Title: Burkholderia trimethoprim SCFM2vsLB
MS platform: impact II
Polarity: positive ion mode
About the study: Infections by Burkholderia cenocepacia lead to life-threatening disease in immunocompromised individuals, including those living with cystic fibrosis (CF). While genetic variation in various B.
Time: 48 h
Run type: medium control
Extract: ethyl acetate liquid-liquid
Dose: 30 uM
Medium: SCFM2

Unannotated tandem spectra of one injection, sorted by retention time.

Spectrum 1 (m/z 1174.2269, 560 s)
mzs: [1084.160,1124.193,1142.202,1156.219,1174.227]
intensities: [52,76,118,54,999]

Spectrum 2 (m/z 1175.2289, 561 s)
mzs: [1084.161,1116.191,1124.190,1142.200,1156.218]
intensities: [412,220,830,999,554]

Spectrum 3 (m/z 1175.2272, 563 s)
mzs: [1084.158,1124.189,1142.200,1156.219]
intensities: [401,685,999,367]

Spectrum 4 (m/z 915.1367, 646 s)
mzs: [115.086,159.092,284.142,686.353,705.828]
intensities: [180,356,47,999,70]

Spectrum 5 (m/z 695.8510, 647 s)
mzs: [70.065,86.096,159.091,695.851]
intensities: [241,273,999,491]

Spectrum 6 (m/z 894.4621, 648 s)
mzs: [72.080,115.086,130.065,159.092,284.138,655.843,686.353]
intensities: [49,199,165,289,43,195,999]

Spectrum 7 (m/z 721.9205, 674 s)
mzs: [130.065,132.080,159.092,171.149,199.144,203.117,231.113,248.140,258.160,272.176,286.155,300.171,361.223,399.240,413.256,484.292,486.252,547.302,597.375,599.336,660.386,691.393]
intensities: [138,92,999,78,133,21,414,627,21,159,63,277,69,64,40,33,68,71,36,28,43,224]

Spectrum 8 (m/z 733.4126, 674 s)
mzs: [72.080,130.065,159.092,171.149,199.144,231.113,248.139,258.161,272.176,298.212]
intensities: [334,145,753,844,999,352,261,55,78,88]

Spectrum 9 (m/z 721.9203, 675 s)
mzs: [86.096,130.065,132.081,141.102,159.091,170.060,171.149,187.087,199.144,231.113,248.139,258.160,272.176,286.155,298.213,300.171,361.224,385.225,399.239,413.255,441.229,484.293,486.250,498.308,547.303,597.377,599.334,660.387,691.395,713.417,721.921]
intensities: [83,125,73,42,999,26,76,72,140,407,626,27,158,59,55,321,85,43,73,60,22,47,80,39,83,40,42,50,212,21,432]

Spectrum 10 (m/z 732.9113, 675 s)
mzs: [72.080,130.065,132.080,159.091,171.149,199.144,231.112,248.139,258.159,286.156,300.170,383.204,399.239,721.920]
intensities: [335,134,69,909,801,999,450,307,69,85,134,55,68,43]

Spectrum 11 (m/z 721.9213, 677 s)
mzs: [86.096,130.065,132.081,141.101,144.080,159.091,171.149,187.087,199.144,231.113,248.139,258.160,272.175,286.155,298.213,300.171,312.228,361.224,385.224,399.239,413.255,484.292,486.250,498.308,547.303,597.376,599.334,660.384,691.394,713.414,721.920]
intensities: [94,125,78,31,25,999,79,80,137,431,628,22,154,65,56,316,21,75,39,72,58,40,73,35,72,36,33,47,203,20,456]

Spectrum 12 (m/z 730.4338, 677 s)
mzs: [72.080,130.065,159.091,171.149,199.144,231.113,298.213,721.921]
intensities: [287,152,999,827,976,404,124,159]

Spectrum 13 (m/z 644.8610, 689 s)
mzs: [86.096,130.064,159.091,187.086,248.138,300.170,328.167,441.249]
intensities: [54,59,999,123,134,226,177,175]

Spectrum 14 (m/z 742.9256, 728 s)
mzs: [72.080,130.065,159.091,187.087,231.113,241.155,248.139,272.176,300.171,340.223,413.255,486.249,526.303,639.385,712.399]
intensities: [290,55,510,29,184,999,330,163,369,744,76,97,161,103,99]

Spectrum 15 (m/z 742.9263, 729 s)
mzs: [72.080,86.096,130.065,142.086,159.091,171.149,231.113,241.155,248.139,272.176,286.156,300.171,340.224,361.224,413.255,486.250,526.303,547.305,599.335,639.385,660.389,712.401]
intensities: [310,39,48,37,443,35,192,999,353,174,35,382,804,52,84,112,183,42,53,91,23,101]

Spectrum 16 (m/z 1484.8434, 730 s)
mzs: [248.140,340.224,526.303,599.335,639.388,825.466,938.551,1124.628,1237.714,1423.792,1484.846]
intensities: [46,278,216,95,274,144,154,96,98,106,999]

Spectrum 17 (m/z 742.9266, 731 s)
mzs: [72.080,86.096,132.081,159.092,171.149,231.113,241.155,248.140,272.176,300.171,340.224,361.223,413.254,486.251,526.303,599.334,639.388,672.386,712.401,742.928]
intensities: [272,33,51,538,51,187,999,373,192,391,891,40,84,119,176,60,96,33,136,224]

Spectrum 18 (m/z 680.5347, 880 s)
mzs: [231.143,350.258,353.266,515.396]
intensities: [99,522,999,242]

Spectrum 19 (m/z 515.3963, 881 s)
mzs: [71.085,85.101,112.028,121.033,131.002,223.049,231.143,240.148,295.195,313.205,331.217,350.258,359.264,387.242,515.395]
intensities: [40,71,329,26,165,292,472,50,198,144,96,999,20,214,330]

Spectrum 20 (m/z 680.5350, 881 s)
mzs: [231.143,350.258,353.266,387.243,515.396]
intensities: [99,566,999,20,224]

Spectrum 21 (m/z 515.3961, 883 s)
mzs: [71.085,95.085,112.028,121.033,131.001,149.012,194.125,223.049,231.143,240.149,295.195,313.205,331.215,350.257,387.242,515.395]
intensities: [25,70,310,31,163,54,20,291,480,67,207,170,98,999,210,357]

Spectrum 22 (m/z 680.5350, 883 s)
mzs: [231.143,350.258,353.266,387.241,515.396]
intensities: [106,579,999,22,221]

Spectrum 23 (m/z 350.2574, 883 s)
mzs: [85.101,95.085,112.028,131.001,295.195,313.205,350.258]
intensities: [94,128,370,999,582,485,966]

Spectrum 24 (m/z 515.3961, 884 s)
mzs: [71.085,95.084,112.028,121.034,131.001,231.143,295.195,313.205,350.258,387.242,515.396]
intensities: [59,66,373,38,216,610,212,175,999,261,430]

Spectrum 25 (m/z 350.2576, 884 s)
mzs: [71.086,95.085,112.028,131.001,295.194,313.206,350.258]
intensities: [71,129,441,999,577,459,996]

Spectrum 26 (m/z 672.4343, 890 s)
mzs: [89.059,177.112,353.267,672.436]
intensities: [190,31,27,999]

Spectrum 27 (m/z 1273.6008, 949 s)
mzs: [525.181,581.243,637.306,1273.603]
intensities: [27,419,999,491]

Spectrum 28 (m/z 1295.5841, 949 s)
mzs: [637.306,659.288,660.291,975.454,977.938,1293.584,1295.585]
intensities: [112,999,350,42,121,128,397]

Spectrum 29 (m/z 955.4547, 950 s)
mzs: [525.179,581.243,637.306]
intensities: [27,282,999]

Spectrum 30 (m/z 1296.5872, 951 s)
mzs: [637.305,659.288,660.292,975.452,977.437,1293.587,1294.098,1294.593,1296.589]
intensities: [75,999,370,25,145,63,53,43,330]
